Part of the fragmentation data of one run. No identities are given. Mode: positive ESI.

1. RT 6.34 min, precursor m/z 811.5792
"227.202","100"
"171.139","94"
"228.205","15"
"172.142","11"
"311.296","8"
"199.170","5"
"303.216","2"
"215.164","2"
"133.086","2"
"200.174","2"
"312.300","2"
"177.113","1"
"359.280","1"
"229.208","1"
"271.226","1"
"89.060","1"

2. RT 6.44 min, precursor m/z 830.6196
"311.296","100"
"830.619","24"
"312.298","20"
"89.060","7"
"133.087","7"
"813.593","6"
"227.202","5"
"171.139","5"
"177.113","4"
"313.301","3"
"814.597","3"
"769.567","3"
"443.377","2"
"551.302","1"
"770.573","1"

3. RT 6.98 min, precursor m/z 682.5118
"311.295","100"
"682.510","24"
"312.299","16"
"227.202","4"
"133.087","4"
"637.495","3"
"313.299","3"
"337.309","3"
"87.045","2"
"679.452","2"
"538.528","2"
"403.197","2"
"509.495","2"
"443.376","2"
"89.060","1"
"205.109","1"
"249.133","1"
"95.087","1"
"177.110","1"
"119.089","1"
"171.140","1"
"680.533","1"

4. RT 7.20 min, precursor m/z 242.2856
"242.285","100"
"81.071","16"
"165.964","11"
"127.149","9"

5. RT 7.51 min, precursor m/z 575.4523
"199.170","100"
"227.202","99"
"255.233","14"
"171.139","12"
"228.203","11"
"200.172","11"
"256.234","2"
"85.102","2"
"95.085","1"
"172.141","1"

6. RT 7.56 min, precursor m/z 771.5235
"771.523","100"
"545.331","14"
"227.201","9"
"228.204","3"
"501.301","3"
"546.324","3"
"457.276","3"
"767.562","3"
"517.301","3"
"769.549","2"
"768.569","2"
"487.322","2"
"488.332","2"
"95.087","2"
"547.338","2"
"573.356","1"
"145.098","1"
"229.206","1"
"159.115","1"
"363.162","1"
"175.137","1"
"184.075","1"

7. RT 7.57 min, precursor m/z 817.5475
"817.544","100"
"311.296","55"
"815.551","35"
"227.201","18"
"117.093","12"
"813.575","9"
"312.297","7"
"453.446","6"
"283.267","6"
"535.272","6"
"514.471","5"
"814.571","5"
"454.455","4"
"175.136","4"
"574.483","4"
"107.085","3"
"447.234","3"
"513.461","3"
"573.487","3"
"119.093","3"
"121.103","2"
"145.099","2"

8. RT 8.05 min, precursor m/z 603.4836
"227.201","100"
"228.204","14"
"199.170","10"
"255.232","10"
"283.264","9"
"171.139","8"
"256.237","2"
"284.267","1"
"85.101","1"

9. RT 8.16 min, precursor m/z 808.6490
"227.201","100"
"255.232","93"
"808.650","80"
"311.294","36"
"171.139","34"
"228.205","18"
"256.236","14"
"199.171","8"
"312.297","7"
"283.263","7"
"309.281","5"
"200.172","3"
"806.638","3"
"313.301","3"
"284.269","2"
"177.113","2"
"257.239","2"
"359.278","2"
"172.145","2"
"175.134","2"
"804.558","1"
"85.103","1"

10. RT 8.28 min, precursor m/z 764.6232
"255.233","100"
"227.202","96"
"764.627","78"
"311.296","19"
"256.237","19"
"199.171","15"
"228.205","15"
"171.138","14"
"283.260","6"
"309.275","6"
"117.093","6"
"762.598","5"
"284.271","3"
"175.135","3"
"233.176","2"
"310.284","2"
"312.303","2"
"200.176","2"
"761.542","2"
"315.258","2"
"97.101","2"
"95.085","1"

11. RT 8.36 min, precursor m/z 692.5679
"255.233","100"
"227.201","96"
"692.566","27"
"228.204","15"
"256.237","13"
"283.262","5"
"199.170","4"
"469.319","2"
"497.346","2"
"257.239","1"
"117.091","1"
"109.102","1"
"414.295","1"
"229.205","1"

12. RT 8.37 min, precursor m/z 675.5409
"227.201","100"
"255.233","95"
"256.236","15"
"228.205","14"
"199.170","7"
"283.264","7"
"284.266","2"
"257.239","2"
"229.206","1"

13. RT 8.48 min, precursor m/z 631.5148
"227.202","100"
"255.233","98"
"256.236","14"
"228.205","14"
"283.264","2"
"199.173","2"
"229.206","1"

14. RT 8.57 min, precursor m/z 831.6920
"283.264","100"
"311.295","94"
"312.299","19"
"284.267","17"
"227.201","9"
"255.233","5"
"829.587","2"
"313.302","2"
"285.271","2"
"199.168","2"

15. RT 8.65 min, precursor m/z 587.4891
"227.201","100"
"255.233","96"
"256.235","19"
"228.205","16"
"199.171","7"
"283.265","6"
"109.101","2"
"85.103","2"
"257.243","2"
"229.210","2"
"95.084","1"
"284.266","1"
"110.105","1"
"200.181","1"

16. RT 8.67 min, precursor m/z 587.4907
"255.233","100"
"227.201","91"
"228.205","14"
"256.237","13"
"283.264","13"
"199.169","11"
"284.267","4"
"311.293","3"
"95.086","2"
"257.238","2"
"85.102","1"
"171.146","1"
"81.072","1"
"566.522","1"
"200.173","1"
"585.483","1"
"312.307","1"
"123.117","1"

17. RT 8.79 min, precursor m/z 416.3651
"151.076","100"
"416.366","94"
"191.107","15"
"150.068","11"
"152.081","10"
"177.092","9"
"123.081","7"
"205.121","6"
"192.114","4"
"414.384","3"
"122.071","3"
"135.082","3"
"163.077","2"
"206.127","2"
"219.137","2"
"124.088","2"
"137.060","2"
"83.048","1"
"173.099","1"
"148.089","1"
"165.089","1"
"95.085","1"

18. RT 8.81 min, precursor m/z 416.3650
"416.366","100"
"151.076","65"
"191.109","14"
"177.092","9"
"150.069","9"
"152.081","7"
"123.082","4"
"205.125","3"
"135.082","3"
"192.111","3"
"219.141","2"
"122.073","2"
"149.095","2"
"176.086","2"
"165.089","1"
"414.389","1"
"164.082","1"
"201.127","1"
"107.050","1"
"206.129","1"
"121.066","1"
"163.076","1"

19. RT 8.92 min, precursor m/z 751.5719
"751.571","100"
"227.199","5"
"748.621","4"
"228.206","3"
"117.090","3"
"283.263","3"
"175.131","3"
"255.233","2"
"749.673","2"
"108.087","2"
"284.267","2"
"115.078","1"
"311.286","1"
"747.612","1"
"199.178","1"
"233.176","1"
"747.526","1"
"171.139","1"
"748.509","1"
"133.104","1"
"611.573","1"
"749.568","1"

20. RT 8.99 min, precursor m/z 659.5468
"227.201","100"
"283.265","91"
"255.233","55"
"284.268","17"
"228.205","13"
"256.236","10"
"311.297","7"
"199.172","5"
"357.281","2"
"229.206","2"
"309.278","2"
"356.266","2"
"312.305","1"
"85.102","1"
"95.084","1"

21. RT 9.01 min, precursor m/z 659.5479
"283.264","100"
"227.201","99"
"255.233","44"
"284.268","18"
"228.205","16"
"256.235","12"
"199.170","8"
"311.297","7"
"95.087","3"
"285.270","3"
"229.205","2"
"357.279","2"
"85.101","2"
"312.301","2"
"257.242","2"
"117.093","1"
"309.271","1"
"657.375","1"
"83.084","1"
"310.265","1"
"166.127","1"
"119.088","1"

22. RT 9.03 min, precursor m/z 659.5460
"283.265","100"
"227.202","92"
"255.232","44"
"311.296","22"
"357.280","16"
"284.269","15"
"199.170","15"
"228.208","15"
"256.235","7"
"285.271","5"
"312.297","4"
"657.442","3"
"283.227","3"
"656.541","3"
"121.100","3"
"264.271","3"
"657.408","3"
"309.281","2"
"87.042","2"
"181.132","2"
"250.145","2"
"123.118","2"

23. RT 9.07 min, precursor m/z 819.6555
"255.233","100"
"283.264","93"
"227.201","65"
"311.295","60"
"284.267","20"
"256.235","16"
"312.298","12"
"228.204","10"
"117.091","2"
"313.302","2"
"257.236","2"
"387.310","1"
"285.271","1"
"229.206","1"
"299.257","1"
"271.227","1"

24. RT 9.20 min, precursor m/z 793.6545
"793.653","100"
"311.296","76"
"227.203","66"
"255.233","58"
"283.265","54"
"312.298","13"
"256.236","12"
"228.206","9"
"284.269","8"
"541.373","3"
"257.243","3"
"597.430","2"
"109.104","2"
"85.099","2"
"569.402","2"
"285.273","2"
"359.284","2"
"791.549","2"
"313.293","2"
"327.288","2"
"442.319","2"
"133.087","1"

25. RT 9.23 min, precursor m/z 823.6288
"823.630","100"
"820.694","17"
"255.235","11"
"311.297","11"
"821.693","9"
"227.202","5"
"283.268","3"
"309.279","3"
"819.674","3"
"822.030","2"
"312.299","2"
"542.374","2"
"820.799","2"
"256.237","2"
"284.265","2"
"85.104","2"
"252.161","2"
"285.253","1"
"310.276","1"
"382.244","1"
"820.454","1"
"438.340","1"

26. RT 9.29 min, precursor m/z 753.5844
"753.585","100"
"255.234","1"
"497.338","1"
"284.264","1"
"180.088","1"

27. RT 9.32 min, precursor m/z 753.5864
"753.585","100"
"256.237","1"
"255.236","1"
"283.264","1"
"311.301","1"
"157.133","1"
"285.279","1"
"129.042","1"
"309.283","1"
"416.375","1"

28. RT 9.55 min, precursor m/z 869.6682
"869.668","100"
"593.274","30"
"533.253","14"
"592.265","8"
"594.276","8"
"460.224","8"
"459.216","6"
"534.256","6"
"283.261","5"
"461.230","5"
"284.263","4"
"445.201","4"
"446.206","3"
"431.195","2"
"535.258","2"
"447.224","2"
"595.278","2"
"417.208","2"
"865.726","2"
"462.239","2"
"444.193","2"
"432.190","2"

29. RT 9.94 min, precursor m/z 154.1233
"154.124","100"
"95.086","18"

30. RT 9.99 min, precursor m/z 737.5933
"737.591","100"
"283.267","6"
"309.284","2"
"735.454","2"
"117.092","2"
"689.447","1"
"115.114","1"
"341.307","1"
"165.095","1"
"735.615","1"
"290.299","1"
"736.009","1"
"89.060","1"
"735.697","1"
"137.133","1"
"313.271","1"
"343.183","1"
"155.010","1"
"435.410","1"
"704.507","1"
"173.159","1"
"324.261","1"

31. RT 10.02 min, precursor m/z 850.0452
"807.997","100"
"675.978","19"
"808.998","19"
"246.925","12"
"117.094","11"
"245.940","11"
"850.044","11"
"563.963","9"
"243.944","8"
"311.290","7"
"695.982","7"
"655.990","6"
"228.910","6"
"127.986","6"
"283.266","6"
"173.999","5"
"264.188","5"
"233.172","5"
"175.134","5"
"310.285","5"
"247.932","4"
"411.938","4"

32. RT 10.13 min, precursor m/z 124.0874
"124.088","100"
"111.799","6"

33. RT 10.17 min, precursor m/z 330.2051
"207.124","100"
"124.087","42"
"165.113","31"
"208.133","14"
"230.141","13"
"140.070","9"
"148.086","9"
"149.085","9"
"166.129","8"
"308.926","8"
"330.201","7"
"305.886","7"
"244.865","7"
"140.032","6"
"166.102","6"
"268.124","6"
"204.885","6"
"242.142","6"
"220.034","5"
"104.909","5"
"165.869","5"
"218.884","5"

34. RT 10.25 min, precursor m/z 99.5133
"97.010","100"
"96.009","41"
"88.006","27"
"87.004","17"
"98.008","7"
"89.002","5"
"90.948","5"
"79.000","3"
"88.118","2"
"97.109","2"
"93.956","2"
"96.111","1"
"95.944","1"

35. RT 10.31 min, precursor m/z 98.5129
"96.010","100"
"87.005","79"
"97.010","30"
"95.014","23"
"86.007","17"
"88.007","13"
"90.946","5"
"89.948","4"
"95.093","4"
"95.941","3"
"95.909","3"
"84.003","2"
"96.070","2"

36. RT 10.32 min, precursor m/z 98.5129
"96.010","100"
"87.005","50"
"90.948","17"
"97.011","16"
"95.016","13"
"86.007","8"
"78.002","6"

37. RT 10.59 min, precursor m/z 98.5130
"96.010","100"
"87.005","74"
"96.064","18"
"89.012","12"
"90.947","7"
"96.120","4"

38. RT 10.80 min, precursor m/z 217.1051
"217.104","100"
"198.196","13"
"173.004","13"
"157.973","11"
"202.110","11"
"146.967","10"
"150.970","9"
"210.950","9"
"113.968","8"
"162.955","8"
"159.968","7"
"133.926","4"
"176.098","4"

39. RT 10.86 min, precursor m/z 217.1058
"217.106","100"
"129.054","12"
"176.110","12"
"117.972","10"
"175.982","9"
"130.981","8"
"186.092","7"
"203.910","7"
"195.025","6"
"212.933","5"
"146.959","5"
"171.932","5"
"130.998","4"
"214.926","3"

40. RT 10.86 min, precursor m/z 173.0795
"148.977","100"
"173.081","55"
"150.013","50"
"149.940","18"
"150.972","17"
"130.974","16"
"90.951","15"
"125.964","14"
"113.968","13"
"155.969","12"
"122.020","10"
"149.975","10"
"131.931","9"
"99.005","9"
"132.008","8"
"167.945","8"
"121.011","8"
"131.048","7"
"115.966","6"
"90.903","6"
"144.968","6"
"108.912","4"

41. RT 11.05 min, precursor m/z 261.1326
"191.904","100"
"198.925","100"
"180.893","88"
"187.056","72"
"237.944","70"
"255.920","70"
"200.848","53"
"241.921","51"
"191.875","49"
"259.113","30"
"143.878","28"

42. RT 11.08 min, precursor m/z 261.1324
"261.130","100"
"184.987","18"
"97.968","13"
"177.979","11"
"231.908","11"
"196.962","11"
"176.001","10"
"215.929","9"
"174.991","8"
"179.880","8"
"214.933","8"
"226.894","8"

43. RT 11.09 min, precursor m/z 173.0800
"173.077","100"
"131.936","43"
"149.946","36"
"148.975","34"
"130.968","23"
"150.020","23"
"102.947","20"
"112.115","19"
"140.035","15"
"108.911","14"
"155.980","12"
"163.022","12"
"127.969","11"
"104.007","10"
"112.956","8"
"89.939","8"
"155.106","8"
"116.923","4"

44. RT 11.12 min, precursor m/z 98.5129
"87.004","100"
"96.010","63"
"86.001","11"
"78.000","9"

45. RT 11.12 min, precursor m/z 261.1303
"261.131","100"
"254.964","19"
"255.094","14"
"150.969","13"
"199.928","13"
"240.040","11"
"198.179","11"
"151.984","11"
"231.982","8"
"143.884","7"
"207.926","7"
"219.114","7"
"230.936","5"

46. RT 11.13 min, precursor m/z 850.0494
"808.002","100"
"809.005","18"
"245.937","12"
"246.922","12"
"850.060","9"
"431.945","8"
"675.986","8"
"675.957","7"
"319.937","6"
"244.926","6"
"241.959","5"
"212.915","5"
"175.990","5"
"566.367","5"
"247.931","4"
"563.965","4"
"228.908","4"
"561.987","4"
"775.108","4"
"810.018","4"
"363.732","4"
"129.966","3"

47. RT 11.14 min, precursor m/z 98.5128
"96.010","100"
"87.005","76"
"95.014","22"
"86.008","12"
"89.009","12"
"77.997","9"
"93.007","6"

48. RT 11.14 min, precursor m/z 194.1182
"194.120","100"
"135.043","39"
"164.984","19"
"149.021","14"
"148.993","12"
"95.047","10"
"116.960","10"
"136.045","7"
"168.914","5"
"170.918","5"

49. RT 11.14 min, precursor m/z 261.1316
"261.130","100"
"259.112","16"
"83.050","14"
"182.999","14"
"205.144","13"
"181.970","12"
"163.979","10"
"228.955","9"
"244.065","9"
"242.867","8"
"255.917","8"
"231.250","8"
"256.881","8"
"208.885","7"
"193.987","6"
"257.898","3"

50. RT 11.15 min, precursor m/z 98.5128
"96.010","100"
"87.003","30"
"86.009","24"
"95.011","13"
"88.952","11"
"90.955","10"
"95.891","7"

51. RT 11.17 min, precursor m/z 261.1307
"261.133","100"
"237.945","21"
"166.976","16"
"87.044","12"
"222.953","12"
"213.943","11"
"196.926","11"
"241.874","10"
"208.881","10"
"251.041","10"
"155.977","9"
"196.130","8"
"242.946","5"

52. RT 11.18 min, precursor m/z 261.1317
"261.131","100"
"111.048","15"
"255.011","12"
"120.027","9"
"125.963","9"
"237.932","9"
"112.990","8"

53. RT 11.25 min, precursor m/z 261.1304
"261.128","100"
"226.843","11"
"215.115","10"
"188.097","8"
"109.100","7"

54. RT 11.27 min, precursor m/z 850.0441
"808.000","100"
"675.982","22"
"245.937","17"
"809.021","10"
"247.930","9"
"655.969","8"
"583.971","8"
"850.048","7"
"185.950","7"
"233.976","6"
"431.941","6"
"246.922","5"
"693.995","5"
"161.036","5"
"207.144","5"
"254.973","5"
"807.925","5"
"325.094","4"
"541.822","4"
"432.937","4"
"328.981","4"
"357.304","4"

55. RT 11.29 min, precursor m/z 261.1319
"261.133","100"
"246.960","15"
"219.187","14"
"135.112","13"
"240.858","13"
"84.084","12"
"242.959","10"
"226.908","8"

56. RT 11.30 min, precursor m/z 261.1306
"261.132","100"
"259.109","10"
"218.115","8"
"162.969","7"
"236.958","7"
"248.030","5"
"187.049","4"

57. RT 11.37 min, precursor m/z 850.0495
"808.004","100"
"809.002","14"
"245.936","12"
"850.040","11"
"675.995","6"
"319.932","6"
"175.993","6"
"807.877","4"
"299.932","4"
"451.953","4"
"169.102","4"
"527.865","4"
"594.132","4"
"569.332","3"
"583.970","3"
"153.006","3"
"693.987","3"
"810.018","3"
"216.959","3"
"203.962","3"
"677.005","3"
"229.939","3"

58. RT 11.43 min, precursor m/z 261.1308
"261.132","100"
"193.087","10"
"200.180","10"
"193.001","8"
"203.079","7"
"183.119","7"
"142.118","6"

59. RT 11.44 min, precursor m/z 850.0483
"808.002","100"
"245.939","19"
"809.007","18"
"850.055","12"
"675.976","10"
"248.924","9"
"695.990","7"
"319.933","6"
"808.092","6"
"299.937","5"
"809.995","5"
"227.927","4"
"213.023","4"
"247.935","4"
"126.014","4"
"232.919","4"
"244.932","4"
"718.364","4"
"89.061","3"
"543.957","3"
"411.961","3"
"224.018","3"

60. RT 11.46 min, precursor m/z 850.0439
"807.995","100"
"245.937","21"
"850.034","18"
"808.996","16"
"675.971","13"
"246.923","9"
"642.879","6"
"543.950","6"
"590.675","5"
"431.946","5"
"216.950","4"
"267.943","4"
"644.404","4"
"320.916","4"
"183.959","4"
"212.803","4"
"267.017","4"
"373.284","4"
"99.079","3"
"172.982","3"
"187.099","3"
"129.135","3"

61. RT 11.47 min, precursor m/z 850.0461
"808.000","100"
"808.998","15"
"850.041","11"
"245.939","8"
"675.982","6"
"543.964","4"
"246.920","4"
"144.909","3"
"236.961","3"
"221.789","3"
"810.014","3"
"807.879","2"
"319.934","2"
"136.063","2"
"243.940","2"
"685.671","2"
"283.276","2"
"167.942","2"
"808.089","2"
"227.181","2"
"232.925","2"
"363.980","2"

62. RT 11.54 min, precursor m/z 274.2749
"274.278","100"
"255.264","13"
"257.139","12"
"254.252","8"
"106.089","7"
"109.105","5"

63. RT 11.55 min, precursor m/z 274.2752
"274.276","100"
"143.060","15"
"163.151","13"
"272.263","13"
"88.075","13"

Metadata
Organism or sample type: Homo sapiens
MS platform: maXis
Method: maXis QTOF LC-MS
Data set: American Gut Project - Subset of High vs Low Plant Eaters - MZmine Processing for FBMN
